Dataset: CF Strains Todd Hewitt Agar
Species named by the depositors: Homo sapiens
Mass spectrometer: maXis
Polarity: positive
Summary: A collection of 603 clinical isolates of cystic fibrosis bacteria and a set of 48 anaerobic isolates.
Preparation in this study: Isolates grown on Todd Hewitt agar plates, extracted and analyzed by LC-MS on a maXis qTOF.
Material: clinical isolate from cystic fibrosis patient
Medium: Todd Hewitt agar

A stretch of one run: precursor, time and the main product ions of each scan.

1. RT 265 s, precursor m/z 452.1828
118.0645 / 6
118.0883 / 11
134.0945 / 9
137.0702 / 7
138.0526 / 10
153.0667 / 6
157.1493 / 6
188.0267 / 7
193.1311 / 8
194.1164 / 7
200.0714 / 6
207.0560 / 6
211.1400 / 11
240.9574 / 6
241.8068 / 8
242.0477 / 14
243.0467 / 7
246.0452 / 10
251.1385 / 20
279.1245 / 7
286.0654 / 6
327.1090 / 7
339.0971 / 100
340.0991 / 15
341.0971 / 22
355.1265 / 9
437.7199 / 6
452.1848 / 37

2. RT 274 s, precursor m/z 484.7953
120.0779 / 21
132.1011 / 38
169.1316 / 22
171.1118 / 22
197.1291 / 39
199.1065 / 22
200.1075 / 15
205.2390 / 14
217.1337 / 22
233.1651 / 15
279.1667 / 16
293.0782 / 14
296.1655 / 15
296.2000 / 35
297.1852 / 41
297.6863 / 34
298.1767 / 77
342.1803 / 53
369.2513 / 18
376.2268 / 28
395.2293 / 14
396.2645 / 25
397.2435 / 100
398.2477 / 19
468.3305 / 21
469.3182 / 18
473.2730 / 23
478.2991 / 24

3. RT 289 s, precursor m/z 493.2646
63.9737 / 13
137.0737 / 11
138.0761 / 13
156.0744 / 11
163.1134 / 12
175.0488 / 11
194.1169 / 33
207.0322 / 15
212.1163 / 13
217.1459 / 13
223.1418 / 100
225.1572 / 12
236.9318 / 13
241.1425 / 14
247.1654 / 18
251.1338 / 12
265.1098 / 13
269.1484 / 19
279.1301 / 29
280.1309 / 12
292.1460 / 12
298.1706 / 13
312.1613 / 16
334.7137 / 12
341.1124 / 12
346.0279 / 12
348.1937 / 18
356.1481 / 12

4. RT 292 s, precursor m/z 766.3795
86.0956 / 13
226.1229 / 12
227.1022 / 19
228.1352 / 13
229.1525 / 18
235.1203 / 13
245.1053 / 13
273.1120 / 14
281.1306 / 100
282.1364 / 24
283.1386 / 21
290.0908 / 13
294.1571 / 12
294.1810 / 14
344.1769 / 38
373.6908 / 13
389.2127 / 13
423.2381 / 13
425.0518 / 15
455.2628 / 19
472.2461 / 16
486.2609 / 19
551.2643 / 14
583.3169 / 23
617.0682 / 13
633.2667 / 13
717.3967 / 13
766.3872 / 41

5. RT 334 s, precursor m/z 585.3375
81.0674 / 12
84.0786 / 15
104.9562 / 13
110.0740 / 19
119.0818 / 14
123.1164 / 20
159.0623 / 21
160.0683 / 13
177.0930 / 15
180.1110 / 18
187.0818 / 12
202.1095 / 19
216.1219 / 100
217.1248 / 26
256.1652 / 14
258.9154 / 13
261.1337 / 13
269.0993 / 13
269.9740 / 14
291.1749 / 15
293.2818 / 14
298.1960 / 15
324.2177 / 19
327.2094 / 13
354.2745 / 15
371.2118 / 81
372.2157 / 13
398.2262 / 14

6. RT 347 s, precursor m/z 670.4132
102.0921 / 9
134.9993 / 10
135.1183 / 10
156.0991 / 13
174.0427 / 10
176.0654 / 9
195.1092 / 17
207.7725 / 9
217.1322 / 16
238.0589 / 10
245.1261 / 10
246.1255 / 11
264.1297 / 10
300.9366 / 10
319.1111 / 9
321.2422 / 10
376.2190 / 13
378.0423 / 10
398.0515 / 9
423.0953 / 9
436.7092 / 14
453.1886 / 100
453.2495 / 9
454.1936 / 14
473.2775 / 70
474.2808 / 11
501.0466 / 9
663.8893 / 10

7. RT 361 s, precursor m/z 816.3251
134.9960 / 5
175.0303 / 5
227.1571 / 5
284.8996 / 6
293.1695 / 6
350.4124 / 7
383.2630 / 7
386.1227 / 11
392.9991 / 7
399.3338 / 6
408.1173 / 6
425.8314 / 6
437.4991 / 5
453.1871 / 100
453.2702 / 6
453.3747 / 5
454.1925 / 29
455.1981 / 8
456.2109 / 5
500.0995 / 5
516.1775 / 7
525.0587 / 5
531.1804 / 5
537.7755 / 7
575.7411 / 5
616.9849 / 6
621.1298 / 5
634.2083 / 6

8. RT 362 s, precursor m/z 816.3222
97.9787 / 10
105.0520 / 7
175.0305 / 6
176.0573 / 7
255.0818 / 6
259.9948 / 6
268.1091 / 6
272.8727 / 6
329.1436 / 7
351.2058 / 7
386.1213 / 11
447.9315 / 6
451.1176 / 8
451.1935 / 7
453.1861 / 100
454.1909 / 34
455.1926 / 23
455.2734 / 7
456.2148 / 6
473.0552 / 7
533.1024 / 6
552.8442 / 6
635.2255 / 6
643.0303 / 7
645.0685 / 6
690.1187 / 6
707.2220 / 7
726.0552 / 6

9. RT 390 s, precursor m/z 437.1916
115.0363 / 13
123.1157 / 13
126.0557 / 11
130.0665 / 17
132.0786 / 11
193.0122 / 12
202.0953 / 24
218.0872 / 13
219.1100 / 13
230.0305 / 14
232.0983 / 13
245.1054 / 100
246.1095 / 42
246.9934 / 11
257.1050 / 11
260.1196 / 12
270.2878 / 11
285.1984 / 13
287.1144 / 12
288.1267 / 11
288.1975 / 11
289.0452 / 14
305.0893 / 11
305.1252 / 25
306.1303 / 27
338.9788 / 11
367.2174 / 12
437.1938 / 22

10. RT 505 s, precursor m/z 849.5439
85.0991 / 11
99.0839 / 12
134.1016 / 14
138.0530 / 11
203.1287 / 13
239.2389 / 18
255.0314 / 13
285.2376 / 14
286.9643 / 14
291.1858 / 12
354.2717 / 13
380.2692 / 12
438.2115 / 13
449.2708 / 12
451.0972 / 13
457.2147 / 11
472.2176 / 12
483.1010 / 13
515.1496 / 12
519.2608 / 100
519.3251 / 14
520.2593 / 36
522.2623 / 14
612.2606 / 12
717.4366 / 12
808.3995 / 11
846.5797 / 19
847.5716 / 12

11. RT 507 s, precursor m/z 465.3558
77.0363 / 8
101.0626 / 9
133.0860 / 7
137.0667 / 8
141.1628 / 11
149.1011 / 6
161.0232 / 6
162.0010 / 6
180.9795 / 7
195.0617 / 6
244.9331 / 5
304.9232 / 5
311.2894 / 11
311.3264 / 7
313.2027 / 5
332.2529 / 7
332.8402 / 5
338.9026 / 8
351.3255 / 5
353.2343 / 5
366.3386 / 5
367.3127 / 5
387.1850 / 7
397.3350 / 7
407.2150 / 5
425.2786 / 6
463.3004 / 5
465.3542 / 100

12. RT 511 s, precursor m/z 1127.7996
135.0026 / 15
154.0645 / 9
176.1422 / 8
301.2718 / 8
312.2529 / 10
353.2622 / 11
379.0835 / 9
421.0745 / 8
459.9046 / 13
465.3554 / 100
466.1500 / 8
466.3559 / 31
467.3643 / 23
468.8235 / 8
506.4732 / 9
520.7954 / 7
551.5693 / 7
563.5767 / 10
564.5020 / 9
629.0482 / 9
685.4114 / 9
702.4357 / 9
802.4830 / 11
825.2012 / 8
843.8881 / 10
899.4386 / 8
1021.5172 / 9
1047.1028 / 8

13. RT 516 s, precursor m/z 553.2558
102.0963 / 11
114.9320 / 12
138.0575 / 10
177.1144 / 10
240.9235 / 8
275.0445 / 7
305.8471 / 9
306.9955 / 6
320.2744 / 8
326.2073 / 7
343.2124 / 8
368.0602 / 7
371.1636 / 7
398.3141 / 7
419.1772 / 8
420.1685 / 8
420.1845 / 7
435.1328 / 10
469.2798 / 7
471.3707 / 7
486.0718 / 8
494.4171 / 7
533.3413 / 9
536.2376 / 7
550.2907 / 7
550.6270 / 9
551.4991 / 6
553.2526 / 100

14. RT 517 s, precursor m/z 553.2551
158.0129 / 10
176.0711 / 9
179.1204 / 7
184.8890 / 6
187.1530 / 6
228.1204 / 9
243.1040 / 8
252.0938 / 7
268.1486 / 7
323.1379 / 6
355.0728 / 5
375.2771 / 5
383.1974 / 7
384.1829 / 6
419.1824 / 15
420.1778 / 7
421.2013 / 7
443.0102 / 8
484.3426 / 8
510.9169 / 6
511.5147 / 5
537.5647 / 6
550.4608 / 11
550.6225 / 8
550.6923 / 7
551.3783 / 8
551.4156 / 7
553.2567 / 100

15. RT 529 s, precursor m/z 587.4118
116.8838 / 7
171.0921 / 12
176.0656 / 7
180.1406 / 7
184.8888 / 8
219.0043 / 8
229.0970 / 12
241.0376 / 13
259.1173 / 15
262.1179 / 10
266.1727 / 8
284.2627 / 9
286.2773 / 9
315.1329 / 9
317.1476 / 8
335.0195 / 9
372.1292 / 10
386.0784 / 9
396.2338 / 12
429.1241 / 12
437.4746 / 7
442.3028 / 7
495.1510 / 8
503.3238 / 9
562.3925 / 7
565.3665 / 13
569.3724 / 9
587.4100 / 100

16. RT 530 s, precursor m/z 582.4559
109.1022 / 7
133.0853 / 8
155.1421 / 7
175.0305 / 7
180.0152 / 6
181.0355 / 8
199.1530 / 7
200.7750 / 8
204.0530 / 6
215.1294 / 7
238.2403 / 6
257.2072 / 6
281.2109 / 6
282.9236 / 7
283.1644 / 6
283.2619 / 100
284.2654 / 23
285.1214 / 6
285.1572 / 9
285.2792 / 7
311.1823 / 6
313.2829 / 6
327.1989 / 6
340.1330 / 7
439.3748 / 12
443.3026 / 6
487.2645 / 7
519.4215 / 7

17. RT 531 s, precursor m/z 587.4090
134.9983 / 10
176.9608 / 9
186.0528 / 8
251.1788 / 7
256.8660 / 11
260.9122 / 7
262.9713 / 12
284.2658 / 8
285.2689 / 10
305.2386 / 12
308.1770 / 7
313.2721 / 13
326.9542 / 7
364.8442 / 9
368.8421 / 7
371.2666 / 9
389.3191 / 14
390.3043 / 8
399.2068 / 8
409.2950 / 7
433.3386 / 6
447.7121 / 9
463.3209 / 6
531.3685 / 9
567.3104 / 8
584.4073 / 10
584.5515 / 7
587.4102 / 100

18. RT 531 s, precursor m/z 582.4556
85.1025 / 8
97.1030 / 9
109.1022 / 9
129.1071 / 11
135.0052 / 7
158.0601 / 8
162.8266 / 9
163.1464 / 8
176.0602 / 11
188.1029 / 9
195.0974 / 9
212.2321 / 9
213.0321 / 9
240.8554 / 9
283.2595 / 100
284.2648 / 25
285.2655 / 7
291.1648 / 8
295.2530 / 7
317.2430 / 8
339.2790 / 8
391.1884 / 12
439.3856 / 13
440.3873 / 8
442.1477 / 8
460.3859 / 9
492.1692 / 9
565.4227 / 9

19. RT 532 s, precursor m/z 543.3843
85.0274 / 6
88.0770 / 7
100.1373 / 7
116.1242 / 5
184.8887 / 4
186.1180 / 8
256.1656 / 5
256.2647 / 8
257.2665 / 6
265.1067 / 6
283.2748 / 5
284.2983 / 12
287.1577 / 10
308.0725 / 5
311.3021 / 7
370.1415 / 6
375.7966 / 7
404.2114 / 6
429.2805 / 5
484.7488 / 6
517.0546 / 5
521.4168 / 5
521.6937 / 6
528.4674 / 5
540.3513 / 6
540.5316 / 10
541.5358 / 5
543.3836 / 100

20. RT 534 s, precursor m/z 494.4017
91.0513 / 12
127.1451 / 8
128.8453 / 10
135.8752 / 8
142.9420 / 11
149.0912 / 10
154.1212 / 9
176.0630 / 9
194.0272 / 7
203.1849 / 10
227.2022 / 15
245.1319 / 6
282.7196 / 8
283.2605 / 100
283.3216 / 7
284.2665 / 17
284.3197 / 11
285.2758 / 8
286.0150 / 8
337.9550 / 6
353.2691 / 10
363.1642 / 7
370.1492 / 7
418.3415 / 6
432.3545 / 6
435.3814 / 8
491.4069 / 7
494.3948 / 6

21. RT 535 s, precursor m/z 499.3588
109.1126 / 3
124.1081 / 4
129.1050 / 4
132.0720 / 4
146.0485 / 4
174.0508 / 3
195.1059 / 3
210.0081 / 3
233.1254 / 4
235.1147 / 4
243.1223 / 4
262.1115 / 3
264.0396 / 3
283.2647 / 5
284.2560 / 3
285.2691 / 3
291.0971 / 5
352.6976 / 3
397.3544 / 3
424.2743 / 4
441.3249 / 3
459.3631 / 3
461.3309 / 3
475.7788 / 6
485.5852 / 3
496.3416 / 3
497.3297 / 4
499.3600 / 100

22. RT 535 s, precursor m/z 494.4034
87.0428 / 9
95.0881 / 9
109.1002 / 9
152.0305 / 12
167.0777 / 10
176.0654 / 12
191.1773 / 11
212.2322 / 8
231.1294 / 10
238.1114 / 9
241.1456 / 9
241.1673 / 12
258.0687 / 12
283.0674 / 9
283.2605 / 100
284.2632 / 15
301.2026 / 14
303.2762 / 8
325.1440 / 11
343.8570 / 12
376.3209 / 12
399.7793 / 8
418.2805 / 10
428.3173 / 8
457.2899 / 8
475.2933 / 8
491.3275 / 9
491.4029 / 9

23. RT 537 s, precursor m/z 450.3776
80.0559 / 8
95.0854 / 9
110.1076 / 6
129.0193 / 12
160.9879 / 6
173.1291 / 8
178.0019 / 8
183.1280 / 8
192.1600 / 7
201.9572 / 7
203.1256 / 10
239.2388 / 13
246.1167 / 5
281.2411 / 8
283.2616 / 100
283.3107 / 9
284.2635 / 34
285.2639 / 8
286.1598 / 8
305.1523 / 7
307.2639 / 6
316.1786 / 5
348.2878 / 7
358.3053 / 6
389.2962 / 5
389.3433 / 6
447.3932 / 6
448.2220 / 5

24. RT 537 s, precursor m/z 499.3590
87.0429 / 15
95.0863 / 11
109.0629 / 13
126.1407 / 16
127.0757 / 9
147.1173 / 10
184.0708 / 13
199.1307 / 15
213.0412 / 8
213.1108 / 11
230.2480 / 15
251.1319 / 10
263.1168 / 8
284.2697 / 9
285.2680 / 12
307.9856 / 8
317.1196 / 9
322.2450 / 13
347.7797 / 12
385.3838 / 11
407.2190 / 8
411.2646 / 10
441.2961 / 12
443.3490 / 13
461.3725 / 8
495.5718 / 10
496.8250 / 10
499.3599 / 100

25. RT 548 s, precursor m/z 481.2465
77.0397 / 11
114.1193 / 13
133.0660 / 11
133.0835 / 8
153.1134 / 7
155.0852 / 10
163.0856 / 11
168.0066 / 8
171.0973 / 7
177.0906 / 11
180.8938 / 8
184.8888 / 9
200.2064 / 12
246.2413 / 8
248.0320 / 7
275.0769 / 16
299.9722 / 8
341.0172 / 9
369.4573 / 9
383.2165 / 8
387.2238 / 10
391.4208 / 8
400.9050 / 8
425.1806 / 16
426.1837 / 7
426.2119 / 14
427.1990 / 8
481.2470 / 100

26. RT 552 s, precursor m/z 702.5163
95.0852 / 14
97.0976 / 13
121.1069 / 13
137.1370 / 12
147.1419 / 14
184.0731 / 13
251.2343 / 19
278.2828 / 12
325.2722 / 61
326.2797 / 21
327.2863 / 20
378.2786 / 15
378.3113 / 13
381.2963 / 14
434.2641 / 15
459.4077 / 12
558.4688 / 15
561.3574 / 13
561.4893 / 100
561.5878 / 12
562.4941 / 34
563.5045 / 16
564.5406 / 14
577.5317 / 15
656.4410 / 12
699.4785 / 21
699.9735 / 12
700.4959 / 14

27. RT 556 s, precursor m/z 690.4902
111.1131 / 9
155.0110 / 12
164.0066 / 15
184.0723 / 11
185.0698 / 11
219.2165 / 13
237.2207 / 12
280.2596 / 20
284.2156 / 9
285.2421 / 10
311.2545 / 11
312.2609 / 11
313.2695 / 13
326.3040 / 9
327.2487 / 10
339.2839 / 12
340.2894 / 17
355.9718 / 11
521.4645 / 9
531.4756 / 15
547.4710 / 100
548.4744 / 26
549.4828 / 15
552.5377 / 10
651.4319 / 12
686.4312 / 31
687.4380 / 22
688.4484 / 15

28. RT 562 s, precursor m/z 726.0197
66.0785 / 4
79.0736 / 3
87.0429 / 3
113.1299 / 3
115.0728 / 4
117.0907 / 3
152.9981 / 4
164.0067 / 5
175.1321 / 4
177.1120 / 4
186.1229 / 8
233.1705 / 5
234.1711 / 3
262.1859 / 3
273.1843 / 3
325.2743 / 3
328.2899 / 3
339.3018 / 3
551.4992 / 4
669.0750 / 3
681.4597 / 3
685.4341 / 100
686.4356 / 73
686.5733 / 3
686.6270 / 3
687.4368 / 16
690.1035 / 4
722.4625 / 3

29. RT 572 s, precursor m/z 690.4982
51.9074 / 12
81.0693 / 12
101.1004 / 11
120.9635 / 13
133.0353 / 12
163.1439 / 18
164.0070 / 16
165.1330 / 13
191.1745 / 12
258.2092 / 12
280.2576 / 13
296.7717 / 12
325.2703 / 17
327.2672 / 12
337.1003 / 15
339.2846 / 35
340.2868 / 19
384.3148 / 15
547.4762 / 56
548.4766 / 40
548.5321 / 11
549.4896 / 16
551.5037 / 18
553.4515 / 20
647.4016 / 15
686.4360 / 25
687.4406 / 100
688.4400 / 20

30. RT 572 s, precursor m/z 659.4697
83.0158 / 6
97.1032 / 6
111.1135 / 7
133.0860 / 5
137.1316 / 5
191.1721 / 6
239.2388 / 5
242.2771 / 5
311.2519 / 12
311.2947 / 9
313.3431 / 5
315.1897 / 6
325.2697 / 9
332.2856 / 5
362.2409 / 6
387.1890 / 5
409.2515 / 6
414.4720 / 6
424.9385 / 5
495.2622 / 44
495.3506 / 5
521.4609 / 24
522.4859 / 13
551.3292 / 29
580.7665 / 5
607.3884 / 14
657.4529 / 5
659.4708 / 100

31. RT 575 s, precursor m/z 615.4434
89.0593 / 5
89.0762 / 7
100.9426 / 8
101.0675 / 6
132.1176 / 6
157.0970 / 6
183.8065 / 8
229.1362 / 6
255.2281 / 5
258.1040 / 5
285.2366 / 5
311.2912 / 5
313.3112 / 7
331.1377 / 5
356.9255 / 5
363.0356 / 6
391.2401 / 6
403.2132 / 8
405.1995 / 6
439.2188 / 5
447.4099 / 6
459.0865 / 6
459.2710 / 6
509.4168 / 6
515.3251 / 9
588.8715 / 6
613.3964 / 5
615.4420 / 100

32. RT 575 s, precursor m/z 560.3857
111.0419 / 12
146.0726 / 11
157.0796 / 11
157.1194 / 12
179.1442 / 11
181.1547 / 10
184.8862 / 9
212.9657 / 12
260.1104 / 13
271.2269 / 12
291.0827 / 22
340.8411 / 12
346.9978 / 11
347.1422 / 26
348.1356 / 11
350.1333 / 10
364.8978 / 12
385.1924 / 9
403.2021 / 100
404.2071 / 37
459.2647 / 54
459.3762 / 15
460.2720 / 13
461.2704 / 13
470.2234 / 15
488.3229 / 10
515.3278 / 24
516.3286 / 23

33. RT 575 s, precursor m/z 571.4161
157.0895 / 4
174.0877 / 4
279.1812 / 5
281.3310 / 6
288.1506 / 5
289.1470 / 4
291.1971 / 5
298.2292 / 5
311.3578 / 5
313.3253 / 6
314.3043 / 5
353.2656 / 4
356.7940 / 6
377.1971 / 5
393.3466 / 5
403.1998 / 4
405.1555 / 5
406.0884 / 4
459.2579 / 5
467.6534 / 5
473.2761 / 4
479.2587 / 5
495.9788 / 4
513.9316 / 4
568.4860 / 5
569.4053 / 4
569.5482 / 4
571.4172 / 100

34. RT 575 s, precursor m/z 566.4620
135.0018 / 7
136.0074 / 6
137.1318 / 6
150.1321 / 6
157.1219 / 9
162.9004 / 7
197.2165 / 9
204.0645 / 6
213.9997 / 6
263.1103 / 6
279.2310 / 6
282.2775 / 17
284.2918 / 10
299.3022 / 8
310.0893 / 8
311.2934 / 100
312.2998 / 26
313.3007 / 16
329.1835 / 8
339.3453 / 9
341.3074 / 10
363.3918 / 9
368.3464 / 7
386.9775 / 7
393.1573 / 6
467.3611 / 6
485.2045 / 7
564.6013 / 7

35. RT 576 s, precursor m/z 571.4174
59.8895 / 4
85.1026 / 5
87.0372 / 4
94.0538 / 4
114.0683 / 4
176.0603 / 4
233.1375 / 4
261.7511 / 4
263.0811 / 4
265.9327 / 4
268.7313 / 3
283.2634 / 5
284.2661 / 3
284.2947 / 4
285.2355 / 5
285.3079 / 4
311.2923 / 4
314.3394 / 4
319.2292 / 4
325.9272 / 5
417.7562 / 5
418.4838 / 4
492.4386 / 5
541.0818 / 4
568.5661 / 6
569.3859 / 3
569.4435 / 6
571.4183 / 100

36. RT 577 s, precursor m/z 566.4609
140.0665 / 7
156.0869 / 7
193.1808 / 7
211.0862 / 5
211.1678 / 6
213.1077 / 5
213.1425 / 7
219.7551 / 5
245.0728 / 6
249.8763 / 7
260.0493 / 7
267.0750 / 7
281.1208 / 5
282.2920 / 7
284.3467 / 7
309.3404 / 6
311.2916 / 100
312.2959 / 21
312.3376 / 9
324.3142 / 7
355.2747 / 7
465.2745 / 8
466.2527 / 6
473.3666 / 6
563.3593 / 8
563.4368 / 5
564.3831 / 7
566.4588 / 6

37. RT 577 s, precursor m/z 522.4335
97.0972 / 4
103.0708 / 6
119.0884 / 4
133.0800 / 5
190.8971 / 4
195.1142 / 4
199.1758 / 4
201.1160 / 4
215.7538 / 4
223.9954 / 4
226.0530 / 4
239.2478 / 7
239.9925 / 4
263.0843 / 3
271.8787 / 6
283.2547 / 5
284.3096 / 6
288.8595 / 5
309.8301 / 5
311.2939 / 100
312.2956 / 27
313.3018 / 5
337.2683 / 4
352.2759 / 4
390.2849 / 4
433.3637 / 5
500.9450 / 4
520.2554 / 3

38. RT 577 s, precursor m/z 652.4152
87.0391 / 11
95.0823 / 15
96.0871 / 15
98.9868 / 14
104.0682 / 12
109.1011 / 15
119.0841 / 11
123.8912 / 13
169.1604 / 12
185.0401 / 12
191.0735 / 12
219.7757 / 13
244.1929 / 12
257.2043 / 13
271.2298 / 14
293.1324 / 12
297.2035 / 13
311.2928 / 28
367.0806 / 14
373.1826 / 13
389.1468 / 12
406.2203 / 13
467.4061 / 15
509.4570 / 100
509.5175 / 13
510.4554 / 39
511.4519 / 18
596.3381 / 13

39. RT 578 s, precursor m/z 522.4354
91.0551 / 6
97.0599 / 7
103.0586 / 5
175.1540 / 5
193.0868 / 6
207.2085 / 7
268.2588 / 6
271.1350 / 8
271.1579 / 6
277.2179 / 6
293.1696 / 5
309.7390 / 6
311.1155 / 7
311.2207 / 7
311.2945 / 100
311.3456 / 10
312.2596 / 5
312.2967 / 22
313.3008 / 10
338.2326 / 5
339.2974 / 5
343.1053 / 6
358.8016 / 5
365.8930 / 5
377.2353 / 6
392.2115 / 6
479.3278 / 6
486.5755 / 5

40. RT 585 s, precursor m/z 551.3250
85.0990 / 5
97.0992 / 4
120.0798 / 4
140.9550 / 5
155.1769 / 5
176.0631 / 4
193.1837 / 4
249.1323 / 5
297.2859 / 4
298.3460 / 6
315.2426 / 3
334.1470 / 4
343.1425 / 4
372.2445 / 5
390.3520 / 4
419.0455 / 3
423.3457 / 4
433.3682 / 4
436.2201 / 4
451.3671 / 4
475.2894 / 3
509.4304 / 4
514.5087 / 5
520.9271 / 4
529.4280 / 5
536.5877 / 3
549.4254 / 11
551.3248 / 100

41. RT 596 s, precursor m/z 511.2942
88.0733 / 14
102.0862 / 12
137.0944 / 10
156.0918 / 13
157.8852 / 11
171.1154 / 16
185.8901 / 9
192.9073 / 13
231.1112 / 12
241.0005 / 12
242.8495 / 13
249.7976 / 12
256.2610 / 62
257.2640 / 21
282.8131 / 9
283.2611 / 22
284.2753 / 13
285.8165 / 11
286.1393 / 13
301.6787 / 12
311.2909 / 12
325.2742 / 10
363.7932 / 11
429.2927 / 9
459.2691 / 12
474.3531 / 11
509.3428 / 12
511.2932 / 100

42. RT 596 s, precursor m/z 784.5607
87.0442 / 25
99.0797 / 18
117.0901 / 100
124.0886 / 36
175.1315 / 59
176.0682 / 19
176.1341 / 36
184.0840 / 22
186.1242 / 65
215.1447 / 73
233.1753 / 49
244.1648 / 52
339.2864 / 34
359.2838 / 19
404.1673 / 18
476.8285 / 19
487.3258 / 24
503.3459 / 20
527.1428 / 18
592.9155 / 20
664.4487 / 25
667.4495 / 18
680.4724 / 20
698.4364 / 18
765.4016 / 26
782.4917 / 19
782.5576 / 29
784.5598 / 30

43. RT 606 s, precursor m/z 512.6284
89.0804 / 15
95.1072 / 30
104.1043 / 16
111.1052 / 15
121.1294 / 15
140.1038 / 17
151.9826 / 23
161.1717 / 15
162.8419 / 16
165.2151 / 15
168.8923 / 18
177.1691 / 31
195.2212 / 15
205.1590 / 20
211.1944 / 17
222.0647 / 19
257.2730 / 100
283.3306 / 53
284.3550 / 19
287.2476 / 17
313.3545 / 38
364.3849 / 15
408.8946 / 19
434.7518 / 17
463.4710 / 17
469.4582 / 17
472.4555 / 17
472.9137 / 15

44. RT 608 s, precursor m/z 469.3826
134.0991 / 15
135.1162 / 12
140.9619 / 13
147.1195 / 12
148.1219 / 13
162.9992 / 12
174.0508 / 17
190.9053 / 11
200.1557 / 14
217.1752 / 11
239.2385 / 10
242.2799 / 15
259.8633 / 13
285.1683 / 10
287.1726 / 14
301.0024 / 10
326.2682 / 10
331.1410 / 14
333.0393 / 14
340.3565 / 13
354.2224 / 9
421.3393 / 9
429.3175 / 15
461.1969 / 12
466.3643 / 9
466.4329 / 9
467.3737 / 9
469.3879 / 100

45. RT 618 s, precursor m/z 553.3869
47.9456 / 11
107.9650 / 11
115.0361 / 11
174.0741 / 11
186.0254 / 12
223.0677 / 11
243.1188 / 12
250.0864 / 9
270.2711 / 11
286.0144 / 13
290.9304 / 10
296.2646 / 10
299.0516 / 11
301.2227 / 12
339.0882 / 12
343.1821 / 9
356.3089 / 9
395.2483 / 11
417.2395 / 11
476.4372 / 11
506.5212 / 10
550.0330 / 10
550.6262 / 43
550.6689 / 23
551.3979 / 23
551.5143 / 11
551.6260 / 26
553.3898 / 100

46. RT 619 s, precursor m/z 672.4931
117.0923 / 27
144.0708 / 16
157.1240 / 24
177.1222 / 34
203.1318 / 18
206.1361 / 17
215.1626 / 44
235.1588 / 20
259.2675 / 17
283.2365 / 23
299.2357 / 18
311.2566 / 100
312.2553 / 54
322.2224 / 18
325.2733 / 22
341.1931 / 19
362.2380 / 46
529.4182 / 17
531.4739 / 29
533.4888 / 43
534.4980 / 36
535.4681 / 27
629.3690 / 28
630.3729 / 21
669.4247 / 24
669.4659 / 24
669.9262 / 26
670.4367 / 19

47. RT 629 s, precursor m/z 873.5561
99.0425 / 14
118.0886 / 13
162.0746 / 14
164.0318 / 13
176.0608 / 11
177.1360 / 17
203.1288 / 13
204.1387 / 14
211.1221 / 13
212.1951 / 12
258.2219 / 14
287.1869 / 18
308.8520 / 11
360.2464 / 11
363.1538 / 11
389.2577 / 14
427.2245 / 18
493.1328 / 13
511.4569 / 13
617.3074 / 12
635.9490 / 12
708.4597 / 19
709.4387 / 14
734.4594 / 16
738.4837 / 11
815.5518 / 15
868.8110 / 12
873.5526 / 100

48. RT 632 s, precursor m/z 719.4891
81.0711 / 14
88.0360 / 15
95.0823 / 16
117.0967 / 13
121.0248 / 14
157.1268 / 15
200.1249 / 15
215.1673 / 14
233.1697 / 22
253.2184 / 14
299.2599 / 14
313.2748 / 17
340.2943 / 23
473.2629 / 13
533.3962 / 14
535.4781 / 15
575.5028 / 100
576.5061 / 67
576.6050 / 14
577.5159 / 13
578.5260 / 16
643.4389 / 13
653.4392 / 17
716.4692 / 16
716.9405 / 18
717.4584 / 22
717.5305 / 21
719.4862 / 36

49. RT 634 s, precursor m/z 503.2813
140.0432 / 13
175.0307 / 9
218.9781 / 10
236.1251 / 15
268.9989 / 9
273.0834 / 15
291.2367 / 10
311.2912 / 10
329.3786 / 15
341.2085 / 7
345.2339 / 9
357.2639 / 7
399.2365 / 16
401.2360 / 13
406.4453 / 9
407.1470 / 10
411.2850 / 10
457.2789 / 21
457.3847 / 11
458.2609 / 11
458.2920 / 12
458.4184 / 11
465.0823 / 11
465.3168 / 12
500.2608 / 7
501.2928 / 12
501.3763 / 9
503.2836 / 100

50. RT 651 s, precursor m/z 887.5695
101.0984 / 7
133.0812 / 6
137.1061 / 8
203.1452 / 7
215.1323 / 8
216.9409 / 8
242.8434 / 5
285.2522 / 6
313.2687 / 7
330.1327 / 8
330.1938 / 6
390.2416 / 7
395.1896 / 7
409.2589 / 8
447.2876 / 6
513.1923 / 7
624.0121 / 7
626.9255 / 6
659.3665 / 6
660.3494 / 6
664.5665 / 7
679.4595 / 6
738.5050 / 7
765.4866 / 6
823.1003 / 6
877.2843 / 7
884.5475 / 6
887.5656 / 100

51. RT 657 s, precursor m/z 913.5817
132.1035 / 9
144.0347 / 9
239.2381 / 7
323.2654 / 7
489.4204 / 6
547.0577 / 19
550.4758 / 7
550.9190 / 8
551.5024 / 8
553.3901 / 7
553.4369 / 7
633.3167 / 9
660.3542 / 8
686.3727 / 8
686.5134 / 7
734.4664 / 9
743.4911 / 11
746.4863 / 10
752.5436 / 7
778.4650 / 8
791.2967 / 7
844.6021 / 9
846.4461 / 7
909.5607 / 7
909.9838 / 7
910.5652 / 8
911.5377 / 7
913.5869 / 100
